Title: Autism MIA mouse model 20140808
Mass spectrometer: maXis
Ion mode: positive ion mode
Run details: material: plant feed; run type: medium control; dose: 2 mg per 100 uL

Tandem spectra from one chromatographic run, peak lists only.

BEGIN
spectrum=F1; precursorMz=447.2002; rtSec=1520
      M/Z abundance
 142.1662        56
 347.2132        56
 360.8799        61
 365.1404        85
 365.2191        58
 383.1562        80
 391.1692        70
 395.0417        57
 399.6645        54
 401.1662        57
 406.1811        56
 407.3474        67
 419.1730        80
 423.1649        75
 424.1892       100
 425.5133        68
 437.1875        75
 442.1974        67
END

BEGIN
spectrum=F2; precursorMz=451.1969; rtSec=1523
      M/Z abundance
 178.9460        36
 285.2770        36
 292.9060        26
 341.2363        32
 345.8172        37
 351.1465        28
 363.1958        30
 378.8488        32
 392.1545        29
 402.1693        25
 405.1581       100
 407.9897        37
 408.7815        26
 423.1723        66
 427.2133        31
 428.1347        27
 428.1811        61
 449.2114        32
END

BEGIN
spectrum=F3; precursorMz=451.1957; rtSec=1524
      M/Z abundance
 171.1208        38
 330.9819        33
 360.0039        34
 369.1359        81
 370.1447        32
 373.0605        38
 385.1425        32
 387.1522       100
 403.1947        30
 405.1698        69
 406.1694        31
 413.3425        35
 414.2933        33
 416.7462        31
 420.4859        42
 423.1741        53
 428.1717        85
 441.1841        39
END

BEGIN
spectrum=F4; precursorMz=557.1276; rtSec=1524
      M/Z abundance
 135.1153        37
 142.9998        34
 162.0141        41
 169.0250        33
 278.1666        33
 295.2357        32
 428.7689        37
 468.8083        39
 474.1896        36
 482.1399        31
 487.5529        30
 517.7562        37
 540.3776        44
 547.9868        32
 548.2579       100
 548.7615        71
 549.2569        44
 549.4031        36
END

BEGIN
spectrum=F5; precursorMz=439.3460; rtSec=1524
      M/Z abundance
 155.1071        46
 304.0632        50
 310.1663        47
 339.2711        45
 340.8936       100
 368.1365        50
 378.8683        52
 380.8647        50
 391.0551        50
 394.1488        51
 399.0047        51
 401.1714        60
 405.1381        47
 405.6796        45
 407.9497        46
 416.9968        49
 422.3805        48
 433.1602        44
END

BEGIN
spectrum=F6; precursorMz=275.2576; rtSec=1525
      M/Z abundance
 152.9564        31
 153.8562        27
 180.9524        79
 193.9258        31
 197.9515        30
 198.9326        32
 198.9537        27
 209.9511        28
 212.0196        29
 216.9439        81
 217.9277        28
 230.9294        34
 232.9320        27
 234.9510       100
 235.9506        27
 248.9406        42
 252.9734        30
 257.9698        56
END

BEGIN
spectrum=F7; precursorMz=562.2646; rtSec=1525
      M/Z abundance
 133.0976        27
 189.0078        34
 284.0121        27
 305.0107        27
 391.0591        30
 455.1714        33
 493.4247        30
 519.5046        30
 532.7896        28
 539.2458        50
 539.7487        60
 548.2589       100
 548.4478        28
 548.7607        80
 548.8159        29
 549.2554        46
 549.7668        29
 550.2727        31
END

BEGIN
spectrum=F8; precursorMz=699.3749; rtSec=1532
      M/Z abundance
 185.1313        25
 265.0397        22
 341.3050        24
 380.8530        34
 395.3026        26
 439.2727        24
 439.3384       100
 439.4019        22
 440.3448        63
 479.8323        22
 520.4887        22
 551.7692        25
 561.5910        26
 609.3996        27
 630.7501        35
 657.3799        27
 660.2133        22
 684.3731        34
END

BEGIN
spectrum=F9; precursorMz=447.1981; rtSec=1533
      M/Z abundance
 328.1547        45
 338.8475        45
 370.8241        39
 372.3769        44
 383.1587        48
 393.8960        44
 399.0523        41
 400.6711        44
 401.1613        67
 410.8351        39
 412.2998        41
 414.9973        46
 419.1720       100
 424.1850        39
 428.1787        66
 428.9048        44
 437.1787        38
 442.1950        63
END

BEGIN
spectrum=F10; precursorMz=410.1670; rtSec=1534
      M/Z abundance
 288.8862        39
 298.9965        39
 316.9918        46
 332.0754        45
 335.0250        36
 345.8246        41
 359.2412        50
 362.0028        40
 363.8708        46
 369.2324        42
 371.1641        56
 372.1757        41
 385.0174        50
 385.1033        46
 386.0172        41
 387.1560       100
 405.1933        39
 407.1063        36
END

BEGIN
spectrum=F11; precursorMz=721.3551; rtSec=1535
      M/Z abundance
 177.0593        46
 265.2372        44
 283.0166        53
 377.0664        60
 393.3594        47
 430.3230        48
 439.3520        46
 467.3754        59
 474.7961        44
 478.9222        49
 635.2889        47
 662.0339        43
 673.1288        47
 677.1133        60
 678.7290        44
 695.0878        63
 697.0663        44
 721.3489       100
END

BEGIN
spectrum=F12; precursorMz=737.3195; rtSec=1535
      M/Z abundance
 139.0718        29
 205.2001        34
 268.2909        33
 281.9878        32
 304.6704        33
 313.6896        32
 341.2986        51
 353.7966        29
 359.2458        34
 371.1613        30
 439.3270        33
 478.3522        32
 497.3335        32
 568.3846        33
 594.5212        31
 724.2371        35
 729.9327        33
 737.3179       100
END
